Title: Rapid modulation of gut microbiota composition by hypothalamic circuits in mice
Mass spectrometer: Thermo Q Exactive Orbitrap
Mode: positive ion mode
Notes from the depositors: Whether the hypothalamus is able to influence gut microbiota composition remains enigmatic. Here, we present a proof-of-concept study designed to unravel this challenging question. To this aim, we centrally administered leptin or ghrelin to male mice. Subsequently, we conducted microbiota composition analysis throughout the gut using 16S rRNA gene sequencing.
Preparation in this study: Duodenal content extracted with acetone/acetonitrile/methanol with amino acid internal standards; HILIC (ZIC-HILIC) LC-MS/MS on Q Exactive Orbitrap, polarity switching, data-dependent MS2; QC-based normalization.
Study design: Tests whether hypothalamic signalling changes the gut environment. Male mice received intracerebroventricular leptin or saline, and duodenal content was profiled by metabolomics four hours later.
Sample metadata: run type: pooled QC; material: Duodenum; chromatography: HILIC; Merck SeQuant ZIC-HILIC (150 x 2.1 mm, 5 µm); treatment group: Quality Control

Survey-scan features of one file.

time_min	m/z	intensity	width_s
1.75	484.3625	4.5e5	16
1.75	255.0648	3.2e5	10
1.75	243.1700	2.9e5	23
1.75	473.2782	1.7e5	29
1.75	316.1574	6.4e4	13
1.80	261.1441	1.7e6	13
1.80	432.2797	4.4e5	13
1.80	290.1163	4.1e5	13
1.80	348.1580	2.7e5	20
1.80	328.1859	1.8e5	29
1.80	483.3170	1.4e5	13
1.80	301.1753	1.3e5	29
1.80	106.0524	5.8e4	23
1.80	226.1646	4.4e4	170
1.86	376.1530	1.6e6	13
1.86	533.3251	1.6e6	29
1.86	154.0497	1.0e6	13
1.86	178.0894	8.4e5	13
1.86	245.1492	6.4e5	13
1.86	464.2999	6.4e5	13
1.86	482.3300	4.8e5	13
1.86	227.1387	4.1e5	13
1.86	67.0418	3.1e5	115
1.86	127.0865	2.7e5	16
1.86	184.0967	2.4e5	26
1.86	516.2994	2.4e5	26
1.86	316.1319	2.3e5	13
1.86	326.2068	2.2e5	13
1.86	416.2101	1.8e5	16
1.86	272.1310	1.5e5	13
1.86	243.1336	1.4e5	13
1.86	102.0549	1.4e5	16
1.86	214.1072	1.3e5	16
1.86	356.2169	1.1e5	16
1.86	293.1491	1.1e5	36
1.86	546.3093	1.1e5	13
1.86	512.3424	1.0e5	33
1.86	457.2658	9.0e4	23
1.86	532.2790	7.3e4	13
1.86	85.0667	6.7e4	46
1.86	260.1490	5.4e4	13
1.86	93.0447	5.0e4	112
1.86	176.1134	4.9e4	82
1.86	515.2857	4.5e4	33
1.91	190.0895	1.5e6	13
1.91	291.1545	1.1e6	10
1.91	208.0636	9.4e5	10
1.91	316.1862	7.9e5	13
1.91	114.0549	7.6e5	10
1.91	176.0375	6.8e5	13
1.91	247.1284	4.8e5	10
1.91	390.2349	4.3e5	13
1.91	154.0616	4.3e5	13
1.91	472.2219	4.2e5	26
1.91	295.0776	4.2e5	13
1.91	290.1415	4.0e5	20
1.91	83.0579	3.6e5	46
1.91	358.1966	3.2e5	13
1.91	277.1216	3.1e5	13
1.91	130.0611	3.0e5	16
1.91	469.3015	2.9e5	33
1.91	415.2544	2.8e5	26
1.91	224.0763	2.8e5	16
1.91	401.2388	2.7e5	13
1.91	360.2119	2.7e5	16
1.91	234.1849	2.5e5	13
1.91	431.2317	2.4e5	20
1.91	230.1020	2.4e5	13
1.91	185.0919	2.4e5	10
1.91	218.1208	2.3e5	13
1.91	390.1685	2.2e5	20
1.91	473.2963	2.1e5	13
1.91	251.1388	2.1e5	10
1.91	432.2224	2.1e5	10
1.91	139.1190	2.0e5	114
1.91	362.1375	1.9e5	10
1.91	470.2966	1.9e5	16
1.91	199.1076	1.9e5	13
1.91	433.2108	1.8e5	23
1.91	204.0688	1.6e5	23
1.91	444.2225	1.6e5	13
1.91	141.1134	1.6e5	16
1.91	501.3353	1.5e5	20
1.91	500.3070	1.5e5	13
1.91	459.2811	1.3e5	13
1.91	463.2214	1.3e5	10
1.91	419.1953	9.8e4	23
1.91	229.1180	9.7e4	16
1.91	241.1179	9.6e4	16
1.91	530.2977	6.5e4	20
1.91	138.0549	6.3e4	30
1.91	148.0426	5.6e4	29
1.91	225.1232	5.1e4	13
1.91	95.0563	4.5e4	88
1.97	314.2069	1.5e6	13
1.97	286.1757	9.9e5	10
1.97	156.1018	8.6e5	13
1.97	344.2175	3.4e5	16
1.97	518.2636	3.2e5	13
1.97	259.1648	3.1e5	20
